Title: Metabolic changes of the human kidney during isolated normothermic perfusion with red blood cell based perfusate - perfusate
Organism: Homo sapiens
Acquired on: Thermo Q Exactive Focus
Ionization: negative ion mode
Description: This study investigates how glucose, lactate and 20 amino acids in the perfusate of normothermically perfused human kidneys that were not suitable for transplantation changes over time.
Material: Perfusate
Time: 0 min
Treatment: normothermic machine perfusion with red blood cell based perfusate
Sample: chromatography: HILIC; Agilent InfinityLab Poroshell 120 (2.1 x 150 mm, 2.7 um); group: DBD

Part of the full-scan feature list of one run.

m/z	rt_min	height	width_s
563.504	1.49	2.9e5	3
255.233	1.49	1.2e8	3
253.217	1.49	8.5e6	3
299.026	1.49	2.4e6	4
315.253	1.49	1.7e6	3
511.473	1.49	3.9e5	2
301.022	1.49	3.2e5	4
337.236	1.49	3.1e5	3
226.181	1.49	3.1e5	5
241.217	1.50	1.1e6	3
301.238	1.50	3.7e5	3
182.046	1.50	3.4e5	3
254.371	1.50	1.0e8	2
253.365	1.50	2.3e7	2
277.144	1.50	6.3e6	2
227.201	1.50	5.2e6	2
314.392	1.50	3.4e6	2
252.359	1.50	2.9e6	2
225.007	1.50	1.9e6	4
313.385	1.50	7.4e5	2
510.611	1.50	6.0e5	2
225.186	1.50	5.1e5	2
350.358	1.50	4.9e5	2
509.749	1.50	4.3e5	2
301.005	1.50	4.0e5	3
327.253	1.50	3.7e5	5
251.352	1.50	3.2e5	2
213.186	1.50	3.1e5	2
293.175	1.51	3.4e6	2
171.139	1.51	3.3e6	3
199.170	1.51	2.4e6	2
297.243	1.51	1.0e6	2
271.228	1.51	7.6e5	2
169.123	1.51	7.1e5	2
300.376	1.51	5.8e5	2
595.494	1.51	4.9e5	2
185.154	1.51	4.1e5	2
299.259	1.51	4.1e5	2
269.212	1.51	3.9e5	2
593.478	1.51	3.7e5	2
223.097	1.51	3.3e5	2
213.149	1.51	3.1e5	2
467.374	1.51	3.1e5	2
157.123	1.51	7.9e6	3
187.134	1.51	6.5e6	2
129.056	1.51	2.2e6	3
185.118	1.51	5.5e5	2
353.160	1.51	5.0e5	3
167.020	1.51	4.1e5	3
343.025	1.51	3.6e5	3
143.107	1.52	3.1e7	3
166.054	1.52	1.2e6	16
165.019	1.53	1.1e6	20
108.996	1.54	3.0e5	18
158.939	1.55	6.5e5	26
157.872	1.57	4.7e5	14
84.009	1.57	4.5e5	17
155.874	1.57	7.9e5	15
346.099	1.58	5.1e6	16
141.017	1.60	7.1e6	21
187.134	1.63	2.8e6	7
133.050	1.65	3.1e5	18
142.020	1.65	3.0e5	20
141.092	1.69	2.5e6	7
157.087	1.69	8.4e5	7
185.118	1.69	4.6e5	7
353.160	1.69	4.0e5	7
343.025	1.69	3.7e5	7
159.102	1.70	7.3e7	7
319.212	1.70	4.3e5	2
241.105	1.70	4.0e5	7
242.176	1.70	6.0e5	4
89.024	1.70	3.4e5	33
146.966	1.74	2.5e6	32
243.899	1.74	1.1e6	7
245.894	1.74	4.1e5	5
218.876	1.75	3.0e5	5
216.880	1.76	5.7e5	5
191.858	1.78	5.2e5	6
189.861	1.79	7.0e5	7
132.868	1.80	7.3e5	13
134.894	1.81	1.3e7	9
135.894	1.82	1.3e6	9
136.892	1.83	3.7e6	9
132.900	1.84	7.1e5	9
137.892	1.84	3.2e5	9
115.007	1.89	1.2e6	96
182.093	1.91	7.1e5	81
349.074	1.91	3.5e5	13
172.958	1.93	4.2e5	6
94.980	1.93	9.7e5	9
169.017	1.93	2.9e5	28
115.921	1.94	1.8e6	13
130.944	1.94	1.2e6	12
155.001	1.95	5.4e6	8
241.105	1.97	3.3e5	7
255.090	1.98	3.8e5	7
165.019	1.99	1.3e6	15
117.928	1.99	1.9e6	8
303.232	1.99	1.1e6	3
377.236	1.99	7.1e5	2
156.996	1.99	5.7e5	5
118.927	1.99	4.8e5	8
121.031	1.99	4.2e5	8
283.264	2.00	2.9e7	2
116.928	2.00	1.7e7	8
281.248	2.00	1.5e7	3
279.233	2.00	8.1e6	2
379.251	2.00	1.4e6	2
114.934	2.00	7.9e5	8
317.225	2.00	6.2e5	2
111.020	2.00	5.0e5	9
311.168	2.00	4.7e5	7
325.184	2.00	4.6e5	7
327.232	2.00	4.5e5	3
224.062	2.00	4.1e5	3
345.281	2.00	4.0e5	2
375.220	2.00	3.9e5	2
315.209	2.00	3.3e5	2
311.295	2.00	3.0e5	3
269.248	2.01	1.0e6	2
319.240	2.01	9.0e5	2
277.217	2.01	4.4e5	2
267.233	2.01	3.4e5	2
255.233	2.01	5.9e7	2
253.217	2.01	3.4e6	2
351.220	2.01	2.5e6	2
291.209	2.01	9.2e5	2
315.253	2.01	7.2e5	2
278.995	2.01	4.3e5	2
225.007	2.01	4.1e5	2
217.061	2.01	3.5e5	8
330.918	2.01	3.3e5	11
337.235	2.01	3.0e5	2
254.371	2.02	2.3e7	2
253.365	2.02	5.2e6	2
87.009	2.02	3.6e6	8
227.201	2.02	3.3e6	3
241.217	2.02	1.5e6	2
151.051	2.02	9.7e5	3
350.358	2.02	9.1e5	2
252.358	2.02	6.9e5	2
314.392	2.02	6.9e5	3
132.954	2.02	3.1e5	8
322.055	2.02	4.0e6	9
80.917	2.02	1.0e6	8
78.919	2.02	9.0e5	8
130.957	2.02	8.7e5	8
199.170	2.03	7.3e5	3
380.013	2.03	3.2e5	6
313.144	2.04	1.1e6	3
277.144	2.04	1.0e6	3
119.947	2.04	6.6e5	16
158.126	2.05	6.4e5	4
171.139	2.06	1.3e6	4
157.123	2.07	6.9e6	4
129.056	2.07	2.6e6	6
293.175	2.07	4.4e5	4
248.973	2.07	2.9e5	28
143.107	2.07	9.7e7	5
169.123	2.07	3.6e5	5
203.129	2.08	8.0e5	5
195.906	2.14	3.9e5	95
129.092	2.14	8.0e5	9
194.906	2.15	2.6e6	95
141.092	2.20	6.1e6	10
132.868	2.22	7.7e5	80
134.865	2.23	4.8e5	70
115.076	2.26	8.8e5	23
187.134	2.27	1.7e6	15
136.034	2.27	3.1e5	12
343.025	2.53	5.1e5	37
353.160	2.66	6.3e5	16
242.176	2.67	3.0e5	31
195.079	2.72	1.5e6	35
197.076	2.72	4.6e5	35
279.039	3.03	1.6e6	23
281.036	3.04	4.9e5	23
151.026	3.08	6.5e6	27
94.925	3.12	8.8e5	119
121.029	3.13	6.1e5	27
92.928	3.15	1.3e6	121
173.005	3.20	2.5e6	30
135.031	3.21	2.8e7	30
136.028	3.22	2.9e5	29
92.025	3.24	3.5e5	28
136.034	3.26	1.3e6	28
171.008	3.28	7.5e6	30
70.946	3.34	1.5e6	50
87.972	3.34	9.4e5	47
125.946	3.34	5.0e5	46
72.943	3.35	1.2e6	52
89.969	3.37	7.3e5	47
123.949	3.37	4.7e5	46
144.970	3.39	9.1e5	47
252.941	3.41	4.4e5	46
142.973	3.43	2.7e6	46
140.976	3.43	2.6e6	47
195.976	3.43	1.7e6	43
193.979	3.43	1.3e6	42
197.973	3.43	8.0e5	43
369.155	3.43	4.3e5	41
330.918	3.43	3.7e5	43
198.954	3.44	3.5e5	46
208.934	3.45	5.1e5	55
203.129	3.48	3.2e5	68
162.842	3.51	6.5e5	93
158.939	3.52	1.6e6	53
220.971	3.55	6.3e5	65
164.839	3.56	6.3e5	92
98.967	3.56	4.9e5	128
238.912	3.57	4.9e5	44
216.853	3.57	4.3e5	15
159.939	3.60	7.0e5	72
96.970	3.62	1.2e6	131
148.028	3.62	6.1e6	33
160.935	3.62	2.4e6	34
174.964	3.63	5.4e5	16
165.019	3.67	8.6e5	46
131.035	3.67	6.2e5	15
131.071	3.72	6.9e6	22
261.087	3.85	3.0e5	29
137.891	3.88	7.0e5	82
132.900	3.89	1.5e6	82
136.891	3.91	7.7e6	86
175.047	3.91	5.0e5	32
134.895	4.00	2.7e7	88
112.051	4.00	1.7e7	31
135.894	4.00	2.8e6	89
125.024	4.06	3.3e5	31
146.966	4.06	2.6e6	100
119.947	4.11	4.8e5	63
178.051	4.24	3.9e6	50
179.054	4.30	3.8e5	40
267.073	4.86	1.1e6	48
133.077	5.20	4.3e5	274
214.135	5.27	3.3e5	429
161.913	5.33	4.5e5	143
135.894	5.36	4.7e5	77
185.012	5.39	3.5e5	55
146.983	5.48	3.8e5	68
188.045	5.51	1.4e6	43
171.027	5.53	9.1e5	66
89.024	5.54	7.4e7	55
201.038	5.54	1.4e6	45
147.092	5.54	1.1e6	422
187.042	5.55	2.0e7	44
186.045	5.55	4.7e6	44
158.072	5.55	8.7e5	429
90.027	5.59	2.6e6	54
91.028	5.59	4.7e5	56
376.110	5.65	4.3e5	58
186.103	5.71	2.2e6	430
200.119	5.71	6.7e5	545
263.103	6.28	3.2e5	46
243.899	6.56	6.8e5	132
216.853	6.63	5.9e5	176
103.040	6.73	1.8e6	47
269.087	7.19	4.9e5	102
194.906	7.34	1.4e6	107
277.073	7.41	6.0e5	44
186.103	7.48	1.7e6	203
278.981	7.60	2.3e6	52
225.061	7.71	6.3e5	37
215.032	7.72	8.1e6	47
217.030	7.72	2.6e6	47
222.076	7.72	3.9e5	44
367.105	7.76	1.0e6	27
359.119	7.76	6.7e5	41
216.036	7.76	5.1e5	45
113.024	7.78	7.1e5	59
242.051	7.79	4.3e6	53
143.035	7.80	7.5e5	59
101.024	7.83	7.8e5	62
71.014	7.83	3.0e5	6
246.121	7.85	4.0e5	59
121.031	7.87	5.3e5	250
179.056	7.88	1.0e7	61
239.077	7.88	6.7e6	56
161.045	7.90	1.2e6	61
158.939	7.91	1.1e6	69
180.059	7.91	6.9e5	55
240.080	7.91	5.8e5	54
135.971	7.91	3.8e5	250
167.021	7.98	5.1e6	16
186.100	7.98	3.5e5	52
182.032	8.03	3.1e5	17
368.124	8.04	6.0e5	35
369.120	8.04	2.4e6	37
84.009	8.07	3.5e5	82
271.103	8.10	4.7e5	23
237.076	8.11	3.6e5	19
266.088	8.13	3.9e5	29
217.048	8.18	1.5e7	32
279.089	8.18	4.8e5	38
163.061	8.18	3.9e5	29
244.067	8.21	8.5e6	34
181.071	8.21	4.1e7	32
103.040	8.21	3.5e5	19
182.075	8.23	2.7e6	32
241.092	8.24	4.4e6	32
371.136	8.26	6.9e6	23
370.139	8.26	1.8e6	23
280.996	8.26	5.8e5	34
245.070	8.26	5.6e5	33
285.045	8.26	5.8e5	61
183.075	8.26	4.7e5	30
310.114	8.27	1.7e6	7
146.046	8.27	8.7e5	11
227.077	8.29	4.1e5	18
128.035	8.31	5.8e6	8
308.098	8.31	3.7e5	7
164.071	8.39	1.6e6	38
171.066	8.40	6.1e5	8
367.135	8.41	4.7e5	8
185.056	8.42	3.1e6	10
103.003	8.49	7.1e5	18
131.090	8.60	3.3e5	22
130.087	8.62	5.0e6	28
134.865	8.65	1.4e6	136
123.021	8.67	4.5e5	30
136.863	8.82	3.3e5	143
132.868	8.85	1.4e6	158
203.082	8.88	9.4e5	14
128.035	8.92	1.2e6	14
176.092	8.97	7.2e5	18
148.043	9.05	5.9e5	21
185.056	9.26	6.2e5	15
180.066	9.48	1.6e6	16
116.071	9.48	1.3e6	19
124.007	9.51	3.5e6	15
208.985	9.54	5.5e5	14
114.056	9.67	6.8e5	15
146.966	9.79	1.9e6	80
127.001	9.79	7.3e5	55
156.990	9.81	5.1e5	104
146.046	9.87	1.8e6	76
172.958	9.88	3.5e5	102
141.017	9.96	1.3e7	107
105.019	9.96	3.7e5	25
105.019	10.00	3.4e5	2
135.030	10.04	3.2e5	31
105.019	10.06	3.5e5	3
105.019	10.09	3.3e5	2
215.032	10.13	3.2e5	22
235.973	10.13	3.0e5	69
179.056	10.13	1.3e6	22
239.077	10.14	1.4e6	18
242.051	10.14	5.7e5	22
234.975	10.14	4.7e5	73
105.019	10.14	3.2e5	3
123.021	10.15	1.0e6	28
105.019	10.23	2.9e5	12
247.990	10.40	3.3e5	77
88.040	10.41	3.7e6	14
115.921	10.42	3.9e5	14
121.029	10.43	5.0e5	89
159.077	10.46	4.4e5	19
118.051	10.48	9.9e5	14
165.019	10.48	3.1e6	42
194.905	10.50	1.1e6	132
299.024	10.69	5.3e5	8
187.097	10.69	4.6e5	13
389.038	10.69	3.1e5	6
145.014	10.71	6.7e5	18
195.051	10.73	2.8e7	11
232.046	10.73	3.1e5	10
399.094	10.75	2.2e6	7
398.098	10.76	5.0e5	7
391.108	10.78	1.0e6	6
294.976	10.78	6.7e5	8
553.161	10.78	6.5e5	8
104.035	10.81	7.9e5	13
561.147	10.81	1.5e6	11
145.061	10.81	9.9e5	13
560.151	10.81	3.5e5	12
715.212	10.85	1.2e6	11
644.188	10.87	4.7e5	16
439.106	10.87	3.9e5	14
716.215	10.87	3.4e5	10
103.003	10.87	3.2e5	40
357.103	10.88	5.4e7	16
457.028	10.88	8.1e5	16
173.009	10.89	1.0e7	13
129.019	10.89	3.2e6	13
85.029	10.89	4.6e5	12
111.008	10.89	3.4e5	13
352.996	10.91	1.3e6	10
723.197	10.91	5.1e5	12
356.992	10.91	4.3e5	10
706.109	10.93	4.4e5	10
348.000	10.93	1.7e7	12
173.496	10.95	4.6e5	10
705.111	10.96	3.3e5	10
94.990	10.97	7.9e5	24
347.002	10.99	1.3e7	12
455.070	10.99	5.6e6	5
348.998	10.99	5.0e6	11
172.998	10.99	2.7e6	11
173.995	10.99	9.4e5	11
